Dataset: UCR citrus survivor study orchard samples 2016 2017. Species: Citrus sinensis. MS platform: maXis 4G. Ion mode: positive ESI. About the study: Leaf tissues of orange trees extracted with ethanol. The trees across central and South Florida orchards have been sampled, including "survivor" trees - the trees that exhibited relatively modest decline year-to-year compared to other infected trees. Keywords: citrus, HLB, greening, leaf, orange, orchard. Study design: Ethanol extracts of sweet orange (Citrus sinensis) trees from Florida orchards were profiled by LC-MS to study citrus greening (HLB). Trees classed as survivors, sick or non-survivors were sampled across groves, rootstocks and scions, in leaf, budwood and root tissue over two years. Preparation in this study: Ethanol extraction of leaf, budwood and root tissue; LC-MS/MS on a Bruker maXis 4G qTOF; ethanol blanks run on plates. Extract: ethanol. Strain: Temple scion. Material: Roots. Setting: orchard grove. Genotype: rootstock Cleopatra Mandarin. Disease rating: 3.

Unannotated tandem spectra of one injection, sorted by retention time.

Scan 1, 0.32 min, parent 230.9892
[113.9608,8 | 120.0080,8 | 142.0573,7 | 143.0097,7 | 144.9841,11 | 153.0126,10 | 159.0821,8 | 177.0037,9 | 189.0137,10 | 195.0706,17 | 204.9991,7 | 209.0467,13 | 211.0683,8 | 212.0086,24 | 221.0084,35 | 229.0770,8 | 229.1572,17 | 230.9893,100]

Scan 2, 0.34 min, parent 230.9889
[116.0699,16 | 131.0517,9 | 134.0114,8 | 142.0840,30 | 143.0079,11 | 143.0906,24 | 144.0127,7 | 167.0099,7 | 168.0957,6 | 176.0178,9 | 177.0491,8 | 190.0063,9 | 191.0387,7 | 203.0174,7 | 209.0508,7 | 212.0081,27 | 229.1545,100 | 230.9892,32]

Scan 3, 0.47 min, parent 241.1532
[116.0665,5 | 124.0219,4 | 131.9751,3 | 133.9936,3 | 155.0358,3 | 164.0720,17 | 170.9655,3 | 189.0518,7 | 196.0936,3 | 202.0549,3 | 209.0365,4 | 211.0232,3 | 220.0617,3 | 223.0568,5 | 225.0879,4 | 232.0636,3 | 234.9899,3 | 241.1538,100]

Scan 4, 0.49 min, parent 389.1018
[97.0276,12 | 171.0398,7 | 172.0209,6 | 176.9932,6 | 192.0398,7 | 209.0037,6 | 213.0012,8 | 228.0580,9 | 229.0465,6 | 231.0126,6 | 256.0541,5 | 265.0461,6 | 299.8954,7 | 307.0333,6 | 313.0623,9 | 366.2870,6 | 366.9053,6 | 389.0995,100]

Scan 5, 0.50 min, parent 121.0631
[78.9800,3 | 84.9598,5 | 91.0548,5 | 93.0696,11 | 103.0508,5 | 111.0372,6 | 121.0641,100]

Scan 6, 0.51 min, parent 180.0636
[110.0311,6 | 119.0426,18 | 124.0719,10 | 133.0502,11 | 134.9415,6 | 139.0327,10 | 139.9580,7 | 152.0696,17 | 152.9570,11 | 153.0714,8 | 156.0275,13 | 157.9733,17 | 164.9831,10 | 165.0506,10 | 165.0714,11 | 170.9645,10 | 177.1214,8 | 180.0655,100]

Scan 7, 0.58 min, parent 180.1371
[109.0301,10 | 116.9725,5 | 119.0442,4 | 121.0344,6 | 121.0623,41 | 122.0696,7 | 130.9809,4 | 136.0520,4 | 145.0528,13 | 147.0401,7 | 148.0419,3 | 152.0650,8 | 157.9662,12 | 158.9964,4 | 170.0210,7 | 175.9793,5 | 178.0295,5 | 180.1371,100]

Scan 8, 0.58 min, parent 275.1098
[113.0185,9 | 157.9721,10 | 171.1513,10 | 175.1165,10 | 177.0562,11 | 186.9595,13 | 196.0304,11 | 200.9945,16 | 204.0852,11 | 210.0952,12 | 214.9898,13 | 229.0838,16 | 229.1117,10 | 231.0861,11 | 252.9743,10 | 253.0364,12 | 268.1312,13 | 275.1088,100]

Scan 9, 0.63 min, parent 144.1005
[84.0793,6 | 84.9538,10 | 99.0599,9 | 102.0166,7 | 127.0387,8 | 134.9988,8 | 144.0997,100]

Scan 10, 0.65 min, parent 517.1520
[152.0461,7 | 154.0438,3 | 192.0381,8 | 193.0444,3 | 324.0822,2 | 330.0021,2 | 354.0953,5 | 355.0571,3 | 355.1003,15 | 356.0954,8 | 433.1190,3 | 434.7346,2 | 454.9826,2 | 465.0576,3 | 512.3433,2 | 514.6520,4 | 515.1429,3 | 517.1533,100]

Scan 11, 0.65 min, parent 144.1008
[84.9579,12 | 98.0568,13 | 100.0419,5 | 102.0893,5 | 102.9668,7 | 104.0090,6 | 114.9536,4 | 124.9703,5 | 125.9866,5 | 144.0989,100]

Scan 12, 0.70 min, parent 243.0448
[83.0868,12 | 84.0791,12 | 129.0686,10 | 146.0328,11 | 167.0903,13 | 175.0366,14 | 181.0403,13 | 188.0603,12 | 189.0535,78 | 192.0219,10 | 195.0467,12 | 197.9425,17 | 210.0844,11 | 215.0735,10 | 223.9613,11 | 226.0681,13 | 237.0047,15 | 243.0458,100]

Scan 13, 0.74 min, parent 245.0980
[86.0928,7 | 102.0568,7 | 131.0509,5 | 161.0547,6 | 163.0330,8 | 176.9654,6 | 177.0397,6 | 185.9874,7 | 189.0231,7 | 192.0355,4 | 201.0247,7 | 201.1273,5 | 205.0377,6 | 214.0447,5 | 217.1285,7 | 220.9538,7 | 229.0849,8 | 245.0980,100]

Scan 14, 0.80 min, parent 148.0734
[84.9561,8 | 91.0005,7 | 118.9466,12 | 125.0119,8 | 130.0023,7 | 130.9430,7 | 132.0037,12 | 133.0542,10 | 144.0000,9 | 148.0733,100]

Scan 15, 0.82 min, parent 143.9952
[83.0214,45 | 84.9578,100 | 97.0609,15 | 120.0184,14 | 122.0216,15 | 129.0615,15 | 133.9766,23 | 138.9925,15 | 141.0060,16 | 143.9958,12]

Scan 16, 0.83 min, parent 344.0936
[81.0286,4 | 138.0499,16 | 152.0380,4 | 154.0473,3 | 175.0083,3 | 182.0434,12 | 191.1173,2 | 243.1789,4 | 250.0609,2 | 275.9325,2 | 286.0814,3 | 290.9880,3 | 301.0813,4 | 303.9165,2 | 310.3260,3 | 319.9284,3 | 329.0678,3 | 344.0940,100]

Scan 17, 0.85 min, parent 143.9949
[81.0694,45 | 83.0145,52 | 84.9598,87 | 100.0725,100 | 102.9712,41 | 110.0091,50 | 120.0233,23 | 122.0166,50 | 125.0605,61 | 143.9947,37]

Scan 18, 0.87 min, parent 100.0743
[90.9441,7 | 96.0099,11 | 98.0599,7 | 100.0741,100]

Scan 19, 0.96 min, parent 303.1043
[113.0614,7 | 135.0370,7 | 141.0477,7 | 166.0213,6 | 182.0928,5 | 183.0610,6 | 232.0343,8 | 241.0303,7 | 241.9543,5 | 246.9035,6 | 250.9392,8 | 259.0891,17 | 263.8988,6 | 270.9049,7 | 275.1204,6 | 290.9296,5 | 301.1254,11 | 303.1026,100]

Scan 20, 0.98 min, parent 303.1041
[113.0601,10 | 121.0626,11 | 174.0321,8 | 181.0487,9 | 221.0403,10 | 233.0423,11 | 234.9892,10 | 248.0488,9 | 251.0525,10 | 259.0933,27 | 261.1253,8 | 268.8991,11 | 276.0311,8 | 282.0792,8 | 284.8805,11 | 301.0616,13 | 301.1281,16 | 303.1011,100]

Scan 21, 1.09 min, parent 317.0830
[121.9998,4 | 122.0244,14 | 127.0388,10 | 136.0743,6 | 137.0202,4 | 149.0623,15 | 150.0619,6 | 153.0529,25 | 154.0526,5 | 164.0170,5 | 195.0629,35 | 196.0662,9 | 228.0290,4 | 269.1714,4 | 276.0686,8 | 292.0397,4 | 315.0678,8 | 317.0833,100]

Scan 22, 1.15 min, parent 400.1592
[99.0400,2 | 105.0329,8 | 106.0363,2 | 121.0639,63 | 122.0676,4 | 127.0383,7 | 152.1052,17 | 153.1077,2 | 187.0575,2 | 193.0173,2 | 197.0115,3 | 215.0209,3 | 239.0243,2 | 267.0038,2 | 314.1631,5 | 356.1714,7 | 389.0305,4 | 400.1576,100]

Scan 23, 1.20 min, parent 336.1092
[85.0256,14 | 122.0318,37 | 123.0435,22 | 150.0992,17 | 153.0068,15 | 155.0704,46 | 185.0797,17 | 217.0372,15 | 250.9987,15 | 284.0602,15 | 295.0610,19 | 304.0667,15 | 313.9274,18 | 317.6809,18 | 321.1390,15 | 327.7165,19 | 334.0436,15 | 336.1091,100]

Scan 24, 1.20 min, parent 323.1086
[129.1491,5 | 145.0254,31 | 147.0342,4 | 151.0496,4 | 152.0585,8 | 162.9906,3 | 170.9374,4 | 173.0983,5 | 177.0535,100 | 178.0552,12 | 234.1102,46 | 235.1068,8 | 251.1331,4 | 301.0651,5 | 304.2079,5 | 305.1835,7 | 321.1297,4 | 323.1121,17]

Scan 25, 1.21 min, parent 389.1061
[85.0250,28 | 87.0064,20 | 97.0248,31 | 109.0276,21 | 137.0565,23 | 143.0354,18 | 145.0460,34 | 165.0549,21 | 177.0516,72 | 189.0410,71 | 207.0667,63 | 249.0763,100 | 265.9834,23 | 292.9778,24 | 353.0897,56 | 367.0320,21 | 387.1621,58 | 387.2309,18]

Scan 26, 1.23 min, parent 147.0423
[95.0475,4 | 98.9955,7 | 105.0345,5 | 112.0312,6 | 118.0745,4 | 119.0483,31 | 120.0397,4 | 124.0079,5 | 130.0823,4 | 144.0250,7 | 147.0413,100]

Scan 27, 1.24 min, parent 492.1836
[86.0345,21 | 147.0432,18 | 151.0329,9 | 174.0782,14 | 177.0562,8 | 215.0838,8 | 232.1122,10 | 258.0856,29 | 260.1032,33 | 278.1114,19 | 286.0804,43 | 304.0897,10 | 407.1506,56 | 408.1547,12 | 416.0407,10 | 445.1250,8 | 462.8643,10 | 492.1845,100]

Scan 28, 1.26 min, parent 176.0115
[89.0346,19 | 106.0736,15 | 127.0239,16 | 136.0359,17 | 139.1034,17 | 145.0267,100 | 148.0531,14 | 149.0581,47 | 150.0110,11 | 150.9927,13 | 151.0493,10 | 157.9803,16 | 158.9654,10 | 161.0595,18 | 170.9611,7 | 176.0155,12]

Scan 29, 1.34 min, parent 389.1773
[85.0273,10 | 95.0359,5 | 117.0355,5 | 137.0583,6 | 145.0250,16 | 149.0598,12 | 158.9941,8 | 177.0531,52 | 209.1544,6 | 225.1563,6 | 233.0484,5 | 279.0714,16 | 321.0831,10 | 346.9645,5 | 365.0719,12 | 387.0840,6 | 387.1639,14 | 389.1748,100]

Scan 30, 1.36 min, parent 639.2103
[105.0153,3 | 105.0319,7 | 106.0365,3 | 127.0391,3 | 162.0533,33 | 163.0532,4 | 177.0569,3 | 235.0536,2 | 279.0761,4 | 287.1043,4 | 323.1118,21 | 324.1051,7 | 326.1456,10 | 329.1203,4 | 329.1517,2 | 331.0998,100 | 332.1039,9 | 488.1000,3]

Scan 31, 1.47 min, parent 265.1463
[89.1061,2 | 117.0318,5 | 145.0270,30 | 146.0302,2 | 149.0578,6 | 177.0531,100 | 178.0570,9 | 248.1273,5]

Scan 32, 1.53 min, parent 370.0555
[87.0426,6 | 97.0617,6 | 98.9732,8 | 117.0304,7 | 135.0338,7 | 145.0267,31 | 149.0271,6 | 153.1262,14 | 171.1211,9 | 177.0531,100 | 177.0883,6 | 178.0595,8 | 213.0615,9 | 224.9869,6 | 267.0175,7 | 327.1638,11 | 368.2323,6 | 370.0609,10]

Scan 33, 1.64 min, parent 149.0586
[88.0147,7 | 89.0413,12 | 97.0013,7 | 105.0306,10 | 117.0381,21 | 128.0166,7 | 132.9881,5 | 134.0378,7 | 135.0437,7 | 145.9829,10 | 149.0569,100]

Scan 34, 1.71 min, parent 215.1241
[93.0686,5 | 98.9735,7 | 118.9784,8 | 124.9880,4 | 158.9896,5 | 165.0663,5 | 169.0847,7 | 175.0482,4 | 193.0546,4 | 194.0687,26 | 195.0790,5 | 196.9195,9 | 203.0798,19 | 205.0762,5 | 209.0269,4 | 210.0462,5 | 212.0447,4 | 215.1229,100]

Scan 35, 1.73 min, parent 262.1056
[117.0746,9 | 145.0263,11 | 173.0125,19 | 174.0550,11 | 177.0553,67 | 178.0580,15 | 186.0760,15 | 189.0517,8 | 190.0474,58 | 191.0196,9 | 195.0826,12 | 202.0475,12 | 207.0157,11 | 234.0351,9 | 244.0951,32 | 244.9276,8 | 244.9943,8 | 262.1083,100]

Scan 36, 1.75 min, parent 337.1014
[120.0818,12 | 140.0044,14 | 158.9962,15 | 176.0658,39 | 177.0543,10 | 179.0481,10 | 193.0484,10 | 207.0573,10 | 234.0686,11 | 250.0203,12 | 273.0734,17 | 275.1470,17 | 279.0801,14 | 287.1044,12 | 298.1664,15 | 303.0733,20 | 306.0713,10 | 337.1038,100]

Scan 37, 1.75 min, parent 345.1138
[81.0813,13 | 84.0783,10 | 157.1060,11 | 165.0644,11 | 181.0489,20 | 197.7705,10 | 203.0760,10 | 249.0647,12 | 253.0947,10 | 255.0658,10 | 284.0825,20 | 286.0612,10 | 292.1649,9 | 301.1237,10 | 314.0144,12 | 323.0980,10 | 343.0624,10 | 345.1148,100]

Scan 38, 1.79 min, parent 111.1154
[87.0026,64 | 96.0080,63 | 96.9910,15 | 99.0134,33 | 105.0142,21 | 111.1159,100]

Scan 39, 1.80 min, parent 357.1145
[177.0569,6 | 178.1196,5 | 179.1056,8 | 197.0837,6 | 197.1173,14 | 215.0267,8 | 231.0710,5 | 266.0443,7 | 287.0342,11 | 289.0510,13 | 290.0591,6 | 317.0240,5 | 317.0603,29 | 335.0481,5 | 337.0753,12 | 355.0807,8 | 355.1798,8 | 357.1126,100]

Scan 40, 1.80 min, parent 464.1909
[121.0632,55 | 137.0603,12 | 145.0489,13 | 149.0930,11 | 151.0383,100 | 152.1052,25 | 154.0487,29 | 155.0821,14 | 163.0549,11 | 178.0852,16 | 196.0766,13 | 233.1367,11 | 280.0830,13 | 295.0803,14 | 383.1782,12 | 447.1802,20 | 462.1067,22 | 464.1888,97]

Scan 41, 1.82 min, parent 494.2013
[121.0619,18 | 127.0389,9 | 149.0914,8 | 152.0442,4 | 152.1062,22 | 163.0371,5 | 177.0620,6 | 181.0494,83 | 182.0469,5 | 197.1117,9 | 234.0107,5 | 320.0440,4 | 322.0777,4 | 343.0967,6 | 361.0728,4 | 387.1425,6 | 413.0435,4 | 494.1980,100]

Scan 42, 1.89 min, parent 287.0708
[107.0467,11 | 109.0979,11 | 141.0030,14 | 157.1068,11 | 175.0347,11 | 215.0692,13 | 218.2536,11 | 227.0891,11 | 229.0906,14 | 230.9810,11 | 250.0742,11 | 251.1746,15 | 262.9442,11 | 265.0620,11 | 267.0607,13 | 278.0548,11 | 279.0352,11 | 287.0699,100]

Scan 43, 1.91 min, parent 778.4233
[167.0935,4 | 177.0529,4 | 209.0931,4 | 234.0989,4 | 243.0881,4 | 320.1644,4 | 429.0403,3 | 472.0828,5 | 488.0971,4 | 499.0929,3 | 507.2673,4 | 608.3207,5 | 676.3284,4 | 679.3560,9 | 750.4380,8 | 760.4073,8 | 761.3997,6 | 778.4207,100]

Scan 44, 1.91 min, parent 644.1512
[311.1099,22 | 367.0759,24 | 385.0674,20 | 451.1082,22 | 459.0565,29 | 469.1266,26 | 489.0716,34 | 527.1158,60 | 561.0878,26 | 589.1572,22 | 599.1230,24 | 608.1779,22 | 625.1738,44 | 626.1636,21 | 629.1470,100 | 630.1564,23 | 635.1373,34 | 644.1575,86]

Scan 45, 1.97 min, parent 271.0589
[120.0796,100 | 146.0595,15 | 162.0898,12 | 166.0844,27 | 172.0760,16 | 202.0847,40 | 206.0811,32 | 209.0414,14 | 220.0612,22 | 226.0820,15 | 238.0721,36 | 240.0516,14 | 246.0492,14 | 249.0620,28 | 252.0843,20 | 256.1322,26 | 264.0528,19 | 271.0590,97]

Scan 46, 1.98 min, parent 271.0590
[115.9976,10 | 120.0796,89 | 144.0796,17 | 172.0750,40 | 202.0509,9 | 202.0842,100 | 206.0828,16 | 208.0918,10 | 224.1012,9 | 226.0823,18 | 230.0786,19 | 235.0666,9 | 238.0717,10 | 249.0597,15 | 252.0844,11 | 253.0914,13 | 256.1323,77 | 271.0604,70]

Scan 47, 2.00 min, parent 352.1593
[85.0269,23 | 87.0039,26 | 105.0169,76 | 127.0378,100 | 145.0495,79 | 153.0862,19 | 153.1264,13 | 159.0267,22 | 177.0415,15 | 189.0497,18 | 195.1008,30 | 219.0138,15 | 231.0496,58 | 249.0580,87 | 305.0881,36 | 332.0697,19 | 347.1046,28 | 352.1554,68]

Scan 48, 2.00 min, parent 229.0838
[98.9732,6 | 158.9996,4 | 169.9684,4 | 175.0376,10 | 177.0099,5 | 185.0553,5 | 187.0394,13 | 191.0273,10 | 196.0481,24 | 197.0497,7 | 199.0350,4 | 200.0411,4 | 201.0549,4 | 205.0556,6 | 211.0712,4 | 213.0543,4 | 214.0595,12 | 229.0832,100]

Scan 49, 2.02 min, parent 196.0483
[105.0699,54 | 107.0505,34 | 115.0482,32 | 135.0786,66 | 147.0470,29 | 152.0475,29 | 152.0796,28 | 156.9762,34 | 161.0361,74 | 163.0763,63 | 165.0870,21 | 169.9962,40 | 174.9730,100 | 177.0833,21 | 191.0217,37 | 192.9754,28 | 196.0516,94]

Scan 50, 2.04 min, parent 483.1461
[121.1006,11 | 137.0583,12 | 149.0962,7 | 151.0389,16 | 167.1071,12 | 179.0649,8 | 181.0466,11 | 205.0486,7 | 234.0749,8 | 299.1271,7 | 311.1462,43 | 341.1308,11 | 359.1479,16 | 427.1008,6 | 439.1583,21 | 445.1130,6 | 463.1276,10 | 483.1470,100]

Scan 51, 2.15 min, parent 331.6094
[98.9752,10 | 149.0575,5 | 151.0342,4 | 151.1132,5 | 158.9982,18 | 167.0704,24 | 168.0702,5 | 177.0037,13 | 187.0745,8 | 201.0499,5 | 205.0877,5 | 219.0975,7 | 249.1132,13 | 320.0583,11 | 320.1012,100 | 321.0998,5 | 329.0678,7 | 329.1062,65]

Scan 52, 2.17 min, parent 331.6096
[98.9723,10 | 124.0529,4 | 129.0672,4 | 149.0052,4 | 149.0593,9 | 158.9957,13 | 159.0823,9 | 167.0682,16 | 177.0058,8 | 181.0878,9 | 187.0733,5 | 219.0100,5 | 219.0964,7 | 249.1068,12 | 269.0825,5 | 320.0647,6 | 320.1016,100 | 329.1062,34]

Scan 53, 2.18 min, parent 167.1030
[84.9410,5 | 84.9587,19 | 85.0025,4 | 102.9679,7 | 125.9823,15 | 143.9968,19 | 144.9974,4 | 149.0076,5 | 162.0077,13 | 167.1028,100]

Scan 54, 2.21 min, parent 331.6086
[149.0415,10 | 149.0582,16 | 167.0715,13 | 175.0014,11 | 181.0487,13 | 204.0487,10 | 209.0149,14 | 241.0433,9 | 246.0431,9 | 249.1143,18 | 252.9829,9 | 260.0747,13 | 267.0712,13 | 300.0694,18 | 309.0386,9 | 311.0772,16 | 320.0985,100 | 329.1056,32]

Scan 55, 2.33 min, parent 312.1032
[98.9758,10 | 121.0705,5 | 149.0596,11 | 151.0365,7 | 161.0658,7 | 167.0702,7 | 195.0152,6 | 209.0127,7 | 219.0132,6 | 219.1049,6 | 240.0799,7 | 249.1425,6 | 253.0887,5 | 254.0446,6 | 261.0915,9 | 282.0967,19 | 303.0982,15 | 312.1035,100]

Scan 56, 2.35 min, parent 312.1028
[116.9847,30 | 145.0251,41 | 149.0583,23 | 151.0437,11 | 158.9946,17 | 167.0687,31 | 168.0729,16 | 177.0545,33 | 195.0141,19 | 207.0592,13 | 232.0213,11 | 233.0679,10 | 252.0857,15 | 284.9954,10 | 294.0876,11 | 303.0563,9 | 305.0915,14 | 312.1019,100]

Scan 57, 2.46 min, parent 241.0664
[85.0270,8 | 121.0279,14 | 159.0677,9 | 170.9966,5 | 174.0213,6 | 177.0274,8 | 178.0254,5 | 179.0001,5 | 181.0443,16 | 186.0370,11 | 193.0282,8 | 195.0435,6 | 197.0056,6 | 219.0222,6 | 220.0289,34 | 227.0207,40 | 229.0349,100 | 241.0639,58]

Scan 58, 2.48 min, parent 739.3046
[160.0739,12 | 175.0718,4 | 176.0420,7 | 177.0529,24 | 189.0468,5 | 205.1337,9 | 207.0624,13 | 233.0315,5 | 257.0728,4 | 323.0929,5 | 343.0831,5 | 355.0828,4 | 360.1652,5 | 531.0349,5 | 563.1757,6 | 595.1683,5 | 720.2108,5 | 739.3047,100]

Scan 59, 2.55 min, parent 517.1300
[147.0419,11 | 161.0986,9 | 175.0354,13 | 177.0523,10 | 201.0560,9 | 207.0619,35 | 208.0701,13 | 219.1062,9 | 233.1545,9 | 299.0589,8 | 331.6787,8 | 335.0912,8 | 355.1194,10 | 369.1219,16 | 439.1493,8 | 471.1259,10 | 515.2007,19 | 517.1309,100]

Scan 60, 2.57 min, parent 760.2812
[135.0650,5 | 150.0897,81 | 153.1010,5 | 163.8623,4 | 165.0165,9 | 177.0506,5 | 207.0623,7 | 271.0572,45 | 272.0657,15 | 275.0436,5 | 421.1235,15 | 452.1721,22 | 453.1834,8 | 484.2136,4 | 695.3026,4 | 757.3055,5 | 758.2958,5 | 760.2776,100]

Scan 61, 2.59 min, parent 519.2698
[121.0637,6 | 121.1020,10 | 145.0135,8 | 148.0762,18 | 149.0837,8 | 159.0689,7 | 160.0750,41 | 167.0665,7 | 175.0391,9 | 177.0572,13 | 179.0677,8 | 191.1177,21 | 207.0656,7 | 233.0651,6 | 293.1357,9 | 296.1548,7 | 517.1310,10 | 519.2665,100]

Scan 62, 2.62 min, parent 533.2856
[119.0473,2 | 121.0990,6 | 147.0444,3 | 160.0748,9 | 167.0678,2 | 175.0386,15 | 176.0433,3 | 177.0525,7 | 178.0872,2 | 179.0715,3 | 205.1338,3 | 207.0643,45 | 208.0650,4 | 233.0783,3 | 369.1187,9 | 471.2112,2 | 530.1508,2 | 533.2841,100]

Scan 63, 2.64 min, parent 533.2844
[119.0478,4 | 121.1022,3 | 146.0576,3 | 147.0432,13 | 160.0746,8 | 175.0362,23 | 177.0532,5 | 201.0535,3 | 207.0630,100 | 208.0670,9 | 337.1011,4 | 351.0990,4 | 352.1022,4 | 355.1184,3 | 369.1169,12 | 370.1189,3 | 470.2099,3 | 533.2839,92]

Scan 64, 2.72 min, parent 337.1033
[85.0284,7 | 127.0306,8 | 131.0023,5 | 137.0977,6 | 147.1154,5 | 149.0959,6 | 215.0077,7 | 215.0689,7 | 221.0502,6 | 244.0263,11 | 252.1420,7 | 265.0670,7 | 269.1163,6 | 287.0522,6 | 294.9095,5 | 317.0894,6 | 332.9066,5 | 337.1001,100]

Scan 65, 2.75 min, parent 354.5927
[143.0018,13 | 153.0183,22 | 169.0887,13 | 177.0524,25 | 195.0004,11 | 201.0100,19 | 219.0146,13 | 229.0377,13 | 237.0212,25 | 252.0474,11 | 262.0516,13 | 293.0897,11 | 303.0851,15 | 304.0924,11 | 325.0763,54 | 334.0793,22 | 335.0984,13 | 343.0843,100]

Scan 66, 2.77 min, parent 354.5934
[85.0278,32 | 129.0506,20 | 144.0110,14 | 153.0154,55 | 177.0526,23 | 178.0107,13 | 208.0715,14 | 213.0095,17 | 219.0159,29 | 237.0246,21 | 252.0476,16 | 303.0838,100 | 304.0841,31 | 317.0826,21 | 325.0792,46 | 325.3159,24 | 334.0823,92 | 343.0779,79]

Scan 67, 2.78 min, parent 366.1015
[147.0431,8 | 153.0163,26 | 175.0353,9 | 177.0539,21 | 203.0222,7 | 207.0632,30 | 208.0700,7 | 219.0180,10 | 237.0276,14 | 303.0866,51 | 304.0880,7 | 325.0751,41 | 326.0751,7 | 334.0797,58 | 341.0375,5 | 343.0858,100 | 344.0896,6 | 359.0421,6]

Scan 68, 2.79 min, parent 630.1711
[85.0277,10 | 129.0538,9 | 147.0626,6 | 153.0160,20 | 177.0537,21 | 263.0550,6 | 303.0862,100 | 304.0895,15 | 331.0960,8 | 359.0438,8 | 377.0520,14 | 395.0616,18 | 449.1404,12 | 465.1361,16 | 476.1147,35 | 477.1158,8 | 611.1910,7 | 630.1710,80]

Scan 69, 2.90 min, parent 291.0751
[93.0688,13 | 176.0420,12 | 180.0233,13 | 189.0555,13 | 202.0503,13 | 204.0182,17 | 205.0280,15 | 205.0651,18 | 219.0216,12 | 221.9978,12 | 222.0292,100 | 230.0885,13 | 237.0281,17 | 241.0370,13 | 251.0598,13 | 255.0314,15 | 263.0562,12 | 276.0895,17]

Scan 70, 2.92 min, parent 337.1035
[103.0360,6 | 134.0130,6 | 167.0430,6 | 170.0362,6 | 175.0341,9 | 207.0667,12 | 221.0870,8 | 246.1130,7 | 273.0299,7 | 276.9186,8 | 277.0830,7 | 318.1084,8 | 325.1045,9 | 326.0973,6 | 327.0880,8 | 332.0520,12 | 335.1421,7 | 337.1010,100]

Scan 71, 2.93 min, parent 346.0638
[127.0628,8 | 133.1023,8 | 137.0560,9 | 143.0039,8 | 151.0348,8 | 157.0171,9 | 175.0266,13 | 177.0048,19 | 219.0180,11 | 261.0304,8 | 269.0443,10 | 295.0803,12 | 315.0442,13 | 319.0665,12 | 324.0686,37 | 332.0504,38 | 333.0630,20 | 346.0654,100]

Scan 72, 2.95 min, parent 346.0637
[88.9477,19 | 110.9636,15 | 153.0097,15 | 177.0073,16 | 177.0515,33 | 182.0511,17 | 190.0152,15 | 219.0182,24 | 237.0282,36 | 243.1030,16 | 297.0269,16 | 308.1004,15 | 317.0338,31 | 324.0659,100 | 331.0514,15 | 332.0497,22 | 335.1342,19 | 346.0595,65]

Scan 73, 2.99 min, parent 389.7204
[86.0966,6 | 130.0635,3 | 159.0936,4 | 170.0552,3 | 195.1132,5 | 207.0624,4 | 208.0679,3 | 237.1291,3 | 254.1574,5 | 340.2066,11 | 340.7077,9 | 351.2146,3 | 354.1985,7 | 354.6963,8 | 375.7260,21 | 376.2260,11 | 381.2093,4 | 389.7218,100]

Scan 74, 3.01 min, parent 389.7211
[86.0950,8 | 127.0383,3 | 147.0374,4 | 175.0274,3 | 207.0582,5 | 207.0980,3 | 219.0992,3 | 233.1604,3 | 254.0631,3 | 263.0634,5 | 292.1094,4 | 340.7027,3 | 341.6986,3 | 354.2029,9 | 375.7253,6 | 376.2225,9 | 385.0529,3 | 389.7217,100]
